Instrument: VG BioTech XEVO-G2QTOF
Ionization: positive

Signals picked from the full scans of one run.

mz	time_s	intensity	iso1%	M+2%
158.004	248	5.7e2	-	-
447.096	248	4.4e2	-	-
434.368	253	4.3e2	-	-
552.110	254	4.5e2	-	-
551.106	255	1.8e3	-	-
128.950	255	4.4e2	-	-
888.531	256	3.2e3	38	-
596.417	256	1.7e3	31	-
742.470	256	7.9e2	39	-
888.559	256	4.7e2	-	-
434.363	257	2.0e3	28	-
109.101	257	4.4e2	-	-
627.175	258	4.2e3	30	-
609.165	258	4.0e3	32	-
209.153	258	1.9e3	-	-
254.153	258	1.1e3	-	-
236.143	258	1.0e3	-	-
530.214	258	7.0e2	-	-
195.100	261	6.6e2	-	-
133.101	262	1.2e3	-	-
758.470	263	1.3e4	42	-
434.363	263	1.1e4	32	5
191.143	263	2.2e3	14	-
287.056	263	1.4e3	-	-
648.208	266	1.8e3	37	-
317.066	266	8.3e2	-	-
834.279	269	2.4e3	26	15
755.419	269	6.8e2	76	-
404.673	269	6.5e2	50	-
593.370	269	1.4e4	37	-
917.476	269	1.3e4	-	-
834.300	269	5.4e2	-	-
433.114	270	2.6e3	-	-
648.213	271	3.6e3	-	-
742.475	271	3.0e3	-	-
630.202	271	2.0e3	-	-
650.215	271	4.5e2	-	-
191.143	272	3.3e3	-	-
133.101	272	1.3e3	-	-
608.289	272	5.7e2	-	-
919.491	273	2.5e4	46	14
595.386	273	2.1e4	37	9
757.439	273	2.1e3	39	-
137.097	273	6.9e2	-	-
406.181	273	6.5e2	26	-
405.681	273	5.9e2	-	-
487.211	273	4.5e2	-	-
636.234	274	4.1e2	-	-
834.264	274	9.5e2	-	-
678.244	276	4.5e2	-	-
159.065	277	1.1e3	-	-
649.205	279	7.9e2	-	-
777.260	279	5.8e2	47	-
169.978	279	4.3e2	-	-
630.205	280	2.0e3	37	-
777.249	280	4.8e2	-	-
648.213	280	3.2e3	20	29
632.216	280	2.9e3	21	12
630.201	280	2.4e3	31	-
432.348	281	7.4e2	21	-
572.269	281	6.1e2	-	-
919.505	281	5.6e2	-	-
662.240	282	4.9e2	-	-
128.950	283	5.3e2	-	-
834.272	283	1.3e3	41	-
110.020	283	5.1e2	-	-
111.020	286	9.4e2	-	-
186.956	286	4.4e2	-	-
818.282	287	2.6e3	33	15
648.212	287	5.2e3	37	14
662.247	288	7.4e2	-	-
761.260	289	8.5e2	-	-
834.275	290	1.7e3	46	-
592.301	292	7.1e2	13	-
648.212	293	2.8e3	33	-
777.257	293	5.5e2	-	-
432.347	293	3.1e3	25	-
741.433	293	6.4e2	41	-
186.960	293	4.6e2	-	-
756.456	295	2.0e3	56	20
511.196	296	1.0e3	34	8
609.166	296	7.2e2	-	-
1197.586	297	6.2e2	-	-
741.443	299	2.9e3	42	12
1035.536	299	1.2e3	-	-
621.260	299	4.6e2	-	-
169.978	299	4.3e2	-	-
901.492	301	6.3e2	53	-
901.464	301	6.2e2	-	-
577.373	301	8.4e2	-	-
130.966	301	5.3e2	-	-
158.003	301	5.0e2	-	-
903.491	304	4.1e3	47	11
579.391	304	3.4e3	24	6
592.294	305	6.4e3	39	12
903.500	305	3.3e3	58	13
625.160	307	2.1e3	28	-
497.220	307	6.8e2	-	-
562.418	307	5.3e2	-	-
632.218	308	4.9e3	28	-
